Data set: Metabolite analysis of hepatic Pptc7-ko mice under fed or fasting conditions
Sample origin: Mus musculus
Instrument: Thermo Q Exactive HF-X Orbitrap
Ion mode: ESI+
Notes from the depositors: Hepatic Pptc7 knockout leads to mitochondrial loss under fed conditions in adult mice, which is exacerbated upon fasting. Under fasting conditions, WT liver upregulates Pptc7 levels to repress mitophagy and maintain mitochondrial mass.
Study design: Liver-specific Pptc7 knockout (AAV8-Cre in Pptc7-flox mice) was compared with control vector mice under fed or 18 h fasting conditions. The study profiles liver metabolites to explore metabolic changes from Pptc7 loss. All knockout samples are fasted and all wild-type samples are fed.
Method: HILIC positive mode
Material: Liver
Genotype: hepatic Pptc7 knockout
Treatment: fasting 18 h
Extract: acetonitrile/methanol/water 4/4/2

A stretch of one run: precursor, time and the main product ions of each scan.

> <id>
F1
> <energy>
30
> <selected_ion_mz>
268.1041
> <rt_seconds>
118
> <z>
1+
#Mass | rel_int (%)
136.062 | 100
$$$$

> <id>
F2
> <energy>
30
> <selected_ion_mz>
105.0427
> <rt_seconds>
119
#Mass | rel_int (%)
53.764 | 83
61.189 | 70
69.687 | 74
77.510 | 100
103.054 | 83
103.426 | 94
$$$$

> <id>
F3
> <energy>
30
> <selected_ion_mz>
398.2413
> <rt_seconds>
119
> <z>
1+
#Mass | rel_int (%)
398.242 | 100
$$$$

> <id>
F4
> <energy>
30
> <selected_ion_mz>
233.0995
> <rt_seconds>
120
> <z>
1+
#Mass | rel_int (%)
134.081 | 1
148.025 | 14
190.159 | 1
233.100 | 100
$$$$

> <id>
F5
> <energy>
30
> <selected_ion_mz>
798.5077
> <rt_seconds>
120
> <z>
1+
#Mass | rel_int (%)
136.062 | 100
$$$$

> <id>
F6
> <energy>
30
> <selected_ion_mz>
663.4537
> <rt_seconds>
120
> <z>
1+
#Mass | rel_int (%)
383.141 | 10
439.203 | 45
495.266 | 100
551.329 | 13
$$$$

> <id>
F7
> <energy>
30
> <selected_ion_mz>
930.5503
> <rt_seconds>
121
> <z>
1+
#Mass | rel_int (%)
136.062 | 100
268.104 | 23
$$$$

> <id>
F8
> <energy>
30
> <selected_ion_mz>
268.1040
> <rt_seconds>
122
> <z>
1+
#Mass | rel_int (%)
136.062 | 100
$$$$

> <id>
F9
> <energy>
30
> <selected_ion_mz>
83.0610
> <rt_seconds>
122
#Mass | rel_int (%)
56.050 | 5
83.061 | 100
$$$$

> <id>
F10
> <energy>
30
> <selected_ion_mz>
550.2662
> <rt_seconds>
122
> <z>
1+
#Mass | rel_int (%)
119.086 | 9
136.062 | 100
$$$$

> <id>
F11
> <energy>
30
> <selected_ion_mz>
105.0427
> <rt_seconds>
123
#Mass | rel_int (%)
51.906 | 99
79.055 | 100
$$$$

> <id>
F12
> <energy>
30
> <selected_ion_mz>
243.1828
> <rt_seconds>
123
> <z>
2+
#Mass | rel_int (%)
62.061 | 17
81.071 | 6
102.092 | 100
103.095 | 3
123.117 | 37
128.107 | 4
243.183 | 25
302.196 | 64
303.199 | 6
424.306 | 11
$$$$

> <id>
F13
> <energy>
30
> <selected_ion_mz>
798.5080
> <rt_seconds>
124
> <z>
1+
#Mass | rel_int (%)
136.062 | 100
$$$$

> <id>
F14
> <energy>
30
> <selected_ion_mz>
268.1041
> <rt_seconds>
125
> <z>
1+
#Mass | rel_int (%)
136.062 | 100
$$$$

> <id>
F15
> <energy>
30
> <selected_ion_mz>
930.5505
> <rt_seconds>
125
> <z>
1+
#Mass | rel_int (%)
136.062 | 100
268.104 | 24
$$$$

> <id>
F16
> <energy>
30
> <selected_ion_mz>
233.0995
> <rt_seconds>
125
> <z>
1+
#Mass | rel_int (%)
134.081 | 1
148.025 | 2
233.100 | 100
$$$$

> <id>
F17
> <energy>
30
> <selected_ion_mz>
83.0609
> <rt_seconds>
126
#Mass | rel_int (%)
56.050 | 4
83.061 | 100
$$$$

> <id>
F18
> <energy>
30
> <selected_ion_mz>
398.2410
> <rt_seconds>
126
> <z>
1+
#Mass | rel_int (%)
398.242 | 100
398.436 | 1
$$$$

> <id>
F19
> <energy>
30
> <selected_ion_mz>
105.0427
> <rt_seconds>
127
#Mass | rel_int (%)
61.085 | 100
77.964 | 88
92.893 | 87
$$$$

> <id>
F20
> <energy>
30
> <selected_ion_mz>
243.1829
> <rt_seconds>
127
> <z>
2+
#Mass | rel_int (%)
62.061 | 16
81.070 | 7
102.092 | 100
103.095 | 3
123.117 | 36
128.107 | 4
243.183 | 21
302.196 | 63
303.200 | 5
424.305 | 12
$$$$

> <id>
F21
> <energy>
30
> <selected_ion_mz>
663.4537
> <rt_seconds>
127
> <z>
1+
#Mass | rel_int (%)
383.141 | 9
439.203 | 46
495.266 | 100
551.329 | 13
$$$$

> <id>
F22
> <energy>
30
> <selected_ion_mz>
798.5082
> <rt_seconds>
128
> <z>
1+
#Mass | rel_int (%)
136.062 | 100
$$$$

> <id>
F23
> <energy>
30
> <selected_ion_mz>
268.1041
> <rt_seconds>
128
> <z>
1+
#Mass | rel_int (%)
136.062 | 100
$$$$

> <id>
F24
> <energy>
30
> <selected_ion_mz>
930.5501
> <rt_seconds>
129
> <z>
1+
#Mass | rel_int (%)
136.062 | 100
268.104 | 21
$$$$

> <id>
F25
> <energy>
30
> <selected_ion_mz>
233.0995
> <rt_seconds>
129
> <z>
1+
#Mass | rel_int (%)
148.025 | 1
190.159 | 1
233.100 | 100
$$$$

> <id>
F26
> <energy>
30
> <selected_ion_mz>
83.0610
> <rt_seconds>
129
#Mass | rel_int (%)
56.050 | 3
83.061 | 100
$$$$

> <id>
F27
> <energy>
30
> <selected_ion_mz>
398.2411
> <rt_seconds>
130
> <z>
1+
#Mass | rel_int (%)
398.242 | 100
398.435 | 2
$$$$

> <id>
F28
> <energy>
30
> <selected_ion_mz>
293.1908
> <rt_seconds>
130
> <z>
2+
#Mass | rel_int (%)
62.061 | 7
81.071 | 5
102.092 | 32
123.117 | 25
168.102 | 4
193.139 | 100
193.640 | 13
202.108 | 43
206.146 | 4
324.217 | 12
345.238 | 10
$$$$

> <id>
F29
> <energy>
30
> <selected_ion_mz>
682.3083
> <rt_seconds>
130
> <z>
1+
#Mass | rel_int (%)
136.062 | 100
268.104 | 20
$$$$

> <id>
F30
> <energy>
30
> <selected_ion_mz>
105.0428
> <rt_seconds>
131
#Mass | rel_int (%)
103.055 | 100
$$$$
